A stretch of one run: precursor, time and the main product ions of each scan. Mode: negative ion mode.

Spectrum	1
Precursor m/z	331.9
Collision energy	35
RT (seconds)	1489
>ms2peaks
1) pk 239.9 11
2) pk 285.9 100

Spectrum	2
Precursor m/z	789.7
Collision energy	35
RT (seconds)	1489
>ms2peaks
1) pk 285.2 31
2) pk 743.9 21
3) pk 757.7 54
4) pk 771.3 19
5) pk 779.7 100

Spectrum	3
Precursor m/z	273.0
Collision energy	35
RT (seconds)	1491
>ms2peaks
1) pk 227.0 100

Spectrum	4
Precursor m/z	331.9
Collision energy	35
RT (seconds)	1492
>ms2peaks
1) pk 239.8 25
2) pk 285.9 100
3) pk 314.4 5

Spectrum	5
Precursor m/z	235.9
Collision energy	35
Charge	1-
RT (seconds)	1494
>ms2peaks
1) pk 145.9 79
2) pk 147.9 12
3) pk 191.9 100
4) pk 221.0 69

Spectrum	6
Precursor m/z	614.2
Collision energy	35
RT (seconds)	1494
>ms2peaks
1) pk 458.2 13
2) pk 511.1 11
3) pk 546.9 6
4) pk 549.6 10
5) pk 551.8 20
6) pk 566.1 15
7) pk 569.0 17
8) pk 570.5 16
9) pk 582.4 21
10) pk 592.7 36
11) pk 596.2 100
12) pk 606.8 14

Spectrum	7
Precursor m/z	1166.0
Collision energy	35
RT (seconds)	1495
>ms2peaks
1) pk 1006.2 61
2) pk 1098.2 20
3) pk 1147.1 100

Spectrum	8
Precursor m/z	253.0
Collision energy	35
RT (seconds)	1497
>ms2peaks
1) pk 207.0 100

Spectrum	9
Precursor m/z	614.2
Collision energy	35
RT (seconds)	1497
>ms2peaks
1) pk 522.1 17
2) pk 524.0 10
3) pk 525.9 7
4) pk 548.9 7
5) pk 567.8 9
6) pk 570.1 100
7) pk 577.9 6
8) pk 585.5 43
9) pk 596.4 8
10) pk 606.4 39
11) pk 614.1 24

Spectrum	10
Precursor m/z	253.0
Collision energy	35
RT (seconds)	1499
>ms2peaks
1) pk 207.1 100

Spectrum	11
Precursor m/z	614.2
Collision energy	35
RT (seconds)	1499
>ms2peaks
1) pk 524.2 100
2) pk 552.8 30
3) pk 567.9 11
4) pk 588.1 45
5) pk 590.3 13
6) pk 595.6 23
7) pk 596.4 38

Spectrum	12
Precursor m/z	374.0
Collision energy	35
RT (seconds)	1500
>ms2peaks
1) pk 236.1 4
2) pk 282.0 50
3) pk 312.0 8
4) pk 328.0 100
5) pk 344.0 5
6) pk 355.9 23
7) pk 359.3 7

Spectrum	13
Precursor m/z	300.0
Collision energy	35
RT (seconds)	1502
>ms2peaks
1) pk 252.9 16
2) pk 254.0 100
3) pk 255.8 5

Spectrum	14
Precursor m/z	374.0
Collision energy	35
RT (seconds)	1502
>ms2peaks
1) pk 228.1 7
2) pk 236.1 4
3) pk 282.0 70
4) pk 328.1 100
5) pk 329.7 5
6) pk 355.9 15
7) pk 359.1 4

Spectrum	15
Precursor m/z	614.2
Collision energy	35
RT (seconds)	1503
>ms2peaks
1) pk 517.9 39
2) pk 521.0 32
3) pk 524.8 21
4) pk 541.6 100
5) pk 567.7 62
6) pk 590.0 14
7) pk 590.9 23
8) pk 598.9 19
9) pk 599.8 18
10) pk 605.6 96

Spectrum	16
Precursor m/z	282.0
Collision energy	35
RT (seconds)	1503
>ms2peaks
1) pk 235.9 100
2) pk 238.0 6

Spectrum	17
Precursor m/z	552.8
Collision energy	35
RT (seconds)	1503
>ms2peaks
1) pk 165.0 8
2) pk 339.0 16
3) pk 446.2 18
4) pk 467.0 16
5) pk 481.1 28
6) pk 507.1 100
7) pk 509.7 40
8) pk 534.9 52
9) pk 543.9 14
10) pk 550.9 32

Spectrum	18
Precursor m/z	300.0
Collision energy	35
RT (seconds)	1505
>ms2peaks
1) pk 231.9 5
2) pk 253.0 13
3) pk 254.1 100
4) pk 255.8 10

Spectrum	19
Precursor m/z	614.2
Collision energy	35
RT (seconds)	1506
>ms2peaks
1) pk 481.1 15
2) pk 525.7 9
3) pk 530.1 27
4) pk 549.9 97
5) pk 567.9 100
6) pk 571.0 17
7) pk 585.9 27
8) pk 590.8 89
9) pk 594.3 26
10) pk 596.2 60
11) pk 603.8 29

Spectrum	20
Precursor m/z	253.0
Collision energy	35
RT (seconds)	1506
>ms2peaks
1) pk 207.1 100

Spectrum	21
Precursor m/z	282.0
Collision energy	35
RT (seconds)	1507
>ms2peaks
1) pk 236.0 100
2) pk 237.9 4

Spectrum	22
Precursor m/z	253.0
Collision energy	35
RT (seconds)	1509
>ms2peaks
1) pk 207.1 100

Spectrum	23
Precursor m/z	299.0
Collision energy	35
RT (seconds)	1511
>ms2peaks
1) pk 253.0 100

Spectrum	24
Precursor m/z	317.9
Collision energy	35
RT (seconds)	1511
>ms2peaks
1) pk 221.9 8
2) pk 226.0 11
3) pk 242.2 4
4) pk 271.9 100
5) pk 274.0 6
6) pk 299.2 7

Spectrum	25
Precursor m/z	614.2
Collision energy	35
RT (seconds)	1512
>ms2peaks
1) pk 480.8 11
2) pk 493.5 16
3) pk 518.0 11
4) pk 523.9 20
5) pk 524.9 14
6) pk 577.9 20
7) pk 582.4 100
8) pk 586.5 16
9) pk 595.9 68

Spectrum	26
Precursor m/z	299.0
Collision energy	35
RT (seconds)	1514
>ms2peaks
1) pk 253.0 100

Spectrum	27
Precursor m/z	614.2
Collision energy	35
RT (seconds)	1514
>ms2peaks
1) pk 235.7 13
2) pk 343.3 6
3) pk 524.1 6
4) pk 551.6 43
5) pk 568.1 38
6) pk 569.0 4
7) pk 577.4 10
8) pk 591.2 100
9) pk 596.3 22
10) pk 597.0 5
11) pk 605.2 26
12) pk 606.9 14

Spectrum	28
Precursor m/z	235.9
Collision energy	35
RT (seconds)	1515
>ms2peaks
1) pk 146.0 100
2) pk 147.9 23
3) pk 191.9 86
4) pk 221.0 75

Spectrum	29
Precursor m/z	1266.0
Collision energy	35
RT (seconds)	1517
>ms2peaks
1) pk 1005.9 76
2) pk 1105.6 69
3) pk 1245.6 67
4) pk 1247.8 73
5) pk 1266.2 100

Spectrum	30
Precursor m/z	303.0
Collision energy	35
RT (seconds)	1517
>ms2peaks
1) pk 156.9 6
2) pk 257.1 100
3) pk 258.8 5
4) pk 285.1 8

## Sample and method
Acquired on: LTQ-FT (Thermo Fisher Scientific)
Run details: blank injection
Study: LC-MS analysis of parsley
